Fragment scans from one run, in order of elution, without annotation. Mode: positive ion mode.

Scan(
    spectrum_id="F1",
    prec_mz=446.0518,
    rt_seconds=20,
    peak_list=[(143.0675,0.09),(177.0432,0.73),(179.0395,1.00),(181.0387,0.23),(285.0464,0.36),(287.0426,0.16),(336.0482,0.10),(338.0472,0.72),(340.0484,0.69),(342.0470,0.16)]
)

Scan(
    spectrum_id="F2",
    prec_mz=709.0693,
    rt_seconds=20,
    peak_list=[(177.0428,0.18),(283.0490,0.14),(285.0456,0.10),(336.0532,1.00),(338.0500,0.85),(391.0525,0.05),(442.0582,0.11),(444.0547,0.19),(497.0590,0.08),(709.0721,0.12)]
)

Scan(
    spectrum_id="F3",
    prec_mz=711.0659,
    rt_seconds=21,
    peak_list=[(177.0430,0.12),(285.0466,0.12),(336.0533,0.50),(338.0504,1.00),(340.0473,0.30),(444.0562,0.23),(446.0527,0.16),(497.0583,0.10),(499.0558,0.09),(711.0678,0.12)]
)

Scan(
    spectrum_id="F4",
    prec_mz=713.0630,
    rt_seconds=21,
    peak_list=[(177.0429,0.13),(179.0397,0.13),(285.0461,0.15),(336.0530,0.30),(338.0502,1.00),(340.0471,0.77),(342.0433,0.14),(444.0556,0.15),(446.0527,0.27),(713.0646,0.16)]
)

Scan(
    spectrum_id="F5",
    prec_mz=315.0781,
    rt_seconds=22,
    peak_list=[(112.8931,0.17),(132.0731,0.16),(150.9760,0.38),(162.0494,0.10),(162.1123,1.00),(178.9259,0.39),(202.9703,0.77),(203.0535,0.53),(260.9256,0.83),(261.1318,0.22)]
)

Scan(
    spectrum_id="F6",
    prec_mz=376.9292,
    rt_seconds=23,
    peak_list=[(112.8956,0.16),(114.8926,1.00),(136.9394,0.21),(202.9689,0.23),(203.0507,0.15),(220.9394,0.24),(260.9260,0.27),(278.8987,0.29),(285.9740,0.28),(294.8730,0.38)]
)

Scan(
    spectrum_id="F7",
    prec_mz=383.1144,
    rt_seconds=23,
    peak_list=[(120.9658,0.11),(136.9399,0.95),(202.9684,0.44),(218.9425,0.84),(260.9267,0.05),(278.8974,0.08),(284.9712,0.63),(285.9744,0.05),(294.8725,0.17),(300.9456,1.00)]
)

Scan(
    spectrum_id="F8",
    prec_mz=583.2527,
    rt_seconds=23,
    peak_list=[(136.9393,0.11),(138.9380,0.06),(202.9682,0.44),(218.9423,0.77),(278.9006,0.08),(284.9719,0.58),(294.8708,0.10),(300.9455,1.00),(382.9488,0.37),(583.2548,0.17)]
)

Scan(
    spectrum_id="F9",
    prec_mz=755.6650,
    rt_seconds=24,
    peak_list=[(136.9380,0.09),(202.9684,0.26),(218.9423,0.69),(284.9727,0.61),(292.8770,0.12),(294.8732,0.17),(300.9461,1.00),(316.9189,0.13),(382.9473,0.41),(583.2535,0.37)]
)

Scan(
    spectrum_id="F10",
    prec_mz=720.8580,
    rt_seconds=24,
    peak_list=[(186.9951,0.31),(218.9407,0.22),(276.8978,0.17),(292.8746,1.00),(300.9455,0.18),(316.9189,0.28),(456.8787,0.25),(472.8564,0.34),(554.8572,0.49),(652.8298,0.45)]
)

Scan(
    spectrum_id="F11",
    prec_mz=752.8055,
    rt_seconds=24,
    peak_list=[(218.9421,0.30),(292.8744,1.00),(294.8708,0.65),(316.9192,0.48),(456.8776,0.35),(472.8525,0.48),(554.8542,0.78),(572.8271,0.31),(652.8329,0.62),(752.8038,0.30)]
)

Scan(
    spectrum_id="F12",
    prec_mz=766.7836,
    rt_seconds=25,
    peak_list=[(292.8753,1.00),(294.8722,0.48),(316.9185,0.38),(472.8533,0.36),(554.8580,0.41),(556.8552,0.37),(570.8285,0.38),(652.8345,0.38),(752.8063,0.45),(766.7876,0.39)]
)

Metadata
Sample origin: Homo sapiens
Material: plasma
Project: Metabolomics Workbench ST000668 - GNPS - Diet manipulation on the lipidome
